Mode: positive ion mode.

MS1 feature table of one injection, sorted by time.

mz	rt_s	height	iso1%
1178.765	1062	5.1e1	-
534.503	1062	3.5e1	-
631.586	1062	3.0e1	-
1113.733	1062	2.6e1	-
584.612	1062	2.5e1	-
657.600	1062	2.4e1	-
694.719	1062	2.2e1	-
496.489	1062	2.0e1	-
1216.754	1062	1.8e1	-
1221.757	1062	5.5e1	-
670.631	1062	3.6e1	51
609.616	1062	3.3e1	-
773.808	1062	3.2e1	-
614.551	1062	2.7e1	-
598.819	1062	1.6e1	-
294.937	1062	1.4e1	-
632.601	1063	5.1e1	-
678.685	1063	5.0e1	-
688.674	1063	4.9e1	-
441.304	1063	4.9e1	-
613.536	1063	2.6e1	-
1285.779	1063	2.4e1	-
662.650	1063	5.4e1	-
658.629	1063	4.5e1	-
538.525	1063	4.3e1	-
692.715	1063	3.8e1	-
1043.791	1063	2.2e1	-
796.774	1063	1.7e1	-
939.744	1063	1.6e1	-
378.897	1063	1.6e1	-
630.585	1064	5.4e1	-
676.679	1064	5.1e1	-
579.554	1064	4.5e1	-
945.831	1064	4.3e1	-
273.166	1064	3.8e1	-
601.542	1064	3.7e1	-
651.648	1064	3.5e1	-
675.647	1064	3.2e1	-
569.578	1064	2.6e1	-
615.572	1064	2.5e1	-
462.849	1064	1.8e1	-
1175.736	1064	1.4e1	-
605.580	1064	4.6e1	-
588.551	1064	4.2e1	-
656.609	1064	3.5e1	-
1422.812	1064	1.8e1	-
903.733	1064	1.4e1	-
616.575	1065	4.8e1	-
672.643	1065	4.3e1	-
644.605	1065	3.7e1	-
539.537	1065	3.1e1	-
584.600	1065	2.9e1	-
573.502	1065	2.3e1	-
506.462	1065	1.9e1	-
547.490	1065	1.9e1	-
802.788	1065	4.5e1	-
129.988	1065	4.3e1	-
730.708	1065	3.4e1	-
661.642	1065	3.1e1	-
197.977	1065	2.5e1	-
698.651	1065	2.4e1	-
456.843	1065	1.3e1	-
621.613	1066	4.7e1	-
674.651	1066	4.6e1	-
607.590	1066	4.0e1	-
598.624	1066	2.5e1	-
722.901	1066	1.9e1	-
548.513	1067	4.1e1	-
637.645	1067	3.9e1	-
635.631	1067	3.9e1	-
595.596	1067	3.8e1	-
577.550	1067	3.7e1	-
586.533	1067	2.9e1	-
523.508	1067	1.9e1	-
562.536	1067	4.6e1	-
589.541	1067	3.4e1	-
645.614	1067	3.3e1	-
571.494	1067	2.7e1	-
718.726	1068	3.1e1	-
702.681	1068	4.2e1	-
611.630	1068	3.2e1	-
687.664	1068	2.0e1	-
102.507	1069	4.6e1	-
420.789	1070	3.9e1	-
178.994	1070	3.0e1	-
121.961	1070	2.7e1	-
275.885	1070	5.4e1	-
487.734	1070	2.5e1	-
301.890	1071	2.8e1	-
526.686	1071	2.0e1	-
211.890	1071	1.5e1	-
195.992	1072	2.2e1	-
176.965	1072	2.0e1	-
458.728	1072	3.8e1	-
117.935	1072	2.9e1	-
124.959	1072	2.1e1	-
456.746	1072	1.3e1	-
312.812	1073	4.9e1	-
342.811	1073	3.3e1	-
355.837	1073	2.8e1	-
412.737	1073	2.5e1	-
311.818	1073	1.9e1	-
375.790	1073	1.7e1	-
371.832	1073	1.6e1	-
212.888	1073	2.7e1	-
558.652	1073	2.4e1	-
446.707	1073	2.4e1	-
525.683	1073	2.4e1	-
217.860	1073	2.3e1	-
259.896	1074	4.7e1	-
140.955	1074	2.6e1	-
249.870	1074	1.2e1	-
359.810	1074	1.7e1	-
434.706	1075	2.4e1	-
133.928	1075	1.2e1	-
270.893	1075	4.4e1	-
108.960	1075	1.3e1	-
304.889	1076	2.6e1	-
494.806	1076	2.2e1	-
453.784	1076	3.6e1	-
246.863	1076	3.0e1	-
152.996	1076	1.3e1	-
263.870	1077	2.0e1	-
153.004	1077	2.0e1	-
434.721	1077	1.2e1	-
109.021	1077	2.1e1	-
206.433	1077	1.6e1	-
139.968	1078	4.1e1	-
110.520	1078	3.4e1	-
131.971	1078	2.7e1	-
412.763	1078	1.9e1	-
235.949	1078	1.6e1	-
210.928	1079	4.5e1	-
144.985	1079	3.2e1	-
236.946	1079	3.1e1	-
246.413	1079	1.2e1	-
502.754	1079	1.2e1	-
308.851	1079	1.1e1	-
309.843	1080	2.9e1	-
699.633	1080	1.5e1	-
387.823	1080	1.5e1	-
426.847	1080	1.5e1	-
145.982	1080	1.4e1	-
186.420	1080	1.1e1	-
385.824	1080	5.6e1	-
127.456	1080	1.3e1	-
414.749	1081	4.5e1	-
300.890	1081	1.4e1	-
307.851	1081	1.4e1	-
351.870	1081	1.4e1	-
108.963	1081	1.3e1	-
125.470	1081	2.0e1	-
276.892	1081	1.9e1	-
195.921	1081	1.8e1	-
180.989	1081	1.3e1	-
194.928	1081	1.3e1	-
185.963	1082	4.5e1	-
156.968	1082	2.8e1	-
110.518	1082	2.5e1	-
155.990	1082	2.5e1	-
134.477	1082	1.7e1	-
137.989	1082	1.6e1	-
148.471	1082	1.5e1	-
579.659	1082	1.3e1	-
422.778	1082	1.2e1	-
537.713	1082	1.2e1	-
310.850	1082	5.2e1	-
195.917	1082	1.4e1	-
165.449	1083	4.3e1	-
386.839	1083	3.6e1	-
276.901	1083	1.2e1	-
133.971	1083	2.6e1	-
185.918	1083	2.0e1	-
249.389	1083	2.0e1	-
607.658	1083	1.8e1	-
136.463	1083	1.7e1	-
225.902	1083	1.4e1	-
308.856	1083	1.4e1	-
165.981	1083	1.3e1	-
427.764	1083	1.1e1	-
275.893	1084	3.6e1	-
223.912	1084	3.0e1	-
415.745	1084	1.6e1	-
338.844	1085	4.7e1	-
126.961	1085	2.2e1	-
140.962	1085	1.8e1	-
405.790	1085	1.3e1	-
117.962	1085	1.4e1	-
337.820	1086	1.2e1	-
408.788	1086	3.1e1	-
156.972	1086	3.1e1	-
152.991	1086	1.5e1	-
159.970	1087	4.9e1	-
230.886	1087	1.5e1	-
117.937	1087	2.9e1	-
459.741	1087	1.3e1	-
386.831	1088	2.8e1	-
415.756	1088	2.0e1	-
149.960	1088	1.8e1	-
146.982	1088	1.2e1	-
